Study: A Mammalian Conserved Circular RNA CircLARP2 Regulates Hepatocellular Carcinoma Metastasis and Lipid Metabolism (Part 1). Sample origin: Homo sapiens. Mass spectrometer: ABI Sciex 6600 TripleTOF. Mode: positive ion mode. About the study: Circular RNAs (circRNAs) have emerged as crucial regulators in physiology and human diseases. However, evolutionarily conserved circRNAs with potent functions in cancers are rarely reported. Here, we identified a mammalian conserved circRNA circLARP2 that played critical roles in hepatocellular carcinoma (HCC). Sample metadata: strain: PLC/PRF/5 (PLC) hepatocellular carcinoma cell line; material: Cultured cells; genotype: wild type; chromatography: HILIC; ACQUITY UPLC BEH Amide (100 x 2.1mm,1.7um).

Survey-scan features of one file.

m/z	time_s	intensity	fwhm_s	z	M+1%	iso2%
454.148	336	2.4e3	5	-	-	-
870.242	336	2.3e3	4	-	-	-
941.293	336	2.0e4	3	1	37	12
804.211	336	2.0e4	5	1	41	25
289.098	336	1.6e4	4	1	12	-
957.265	336	9.2e3	4	1	37	20
131.672	336	8.4e3	7	-	-	-
591.226	336	7.8e3	4	1	19	-
411.090	336	7.5e3	6	-	-	-
700.311	336	5.6e3	5	-	-	-
678.332	336	5.1e3	5	-	-	-
613.208	336	4.9e3	5	-	-	-
657.168	336	4.5e3	4	-	-	-
809.399	336	3.8e3	4	-	-	-
435.048	336	3.8e3	5	-	-	-
1094.344	336	3.7e3	4	1	66	-
744.274	336	2.7e3	5	-	-	-
114.066	337	1.8e4	5	-	-	-
351.074	337	1.0e4	3	-	-	-
504.117	337	6.2e3	5	-	-	-
652.169	337	6.0e3	5	-	-	-
717.191	337	5.4e3	5	-	-	-
172.030	337	4.3e3	7	-	-	-
564.137	337	4.2e3	5	1	27	-
653.161	337	3.8e3	5	-	-	-
135.630	337	3.8e3	5	-	-	-
476.132	337	2.9e3	5	-	-	-
301.101	337	2.7e3	3	-	-	-
287.130	337	2.3e3	5	-	-	-
192.014	337	2.1e4	6	1	10	-
158.028	337	8.7e3	6	-	-	-
369.068	337	8.1e3	3	1	20	-
178.043	337	3.1e3	5	-	-	-
741.157	337	3.0e3	5	-	-	-
973.244	337	2.9e3	4	-	-	-
351.006	337	2.5e3	5	-	-	-
547.262	338	8.3e3	5	-	-	-
831.379	338	2.9e3	5	-	-	-
258.042	339	7.8e3	7	-	-	-
198.022	339	6.9e3	4	-	-	-
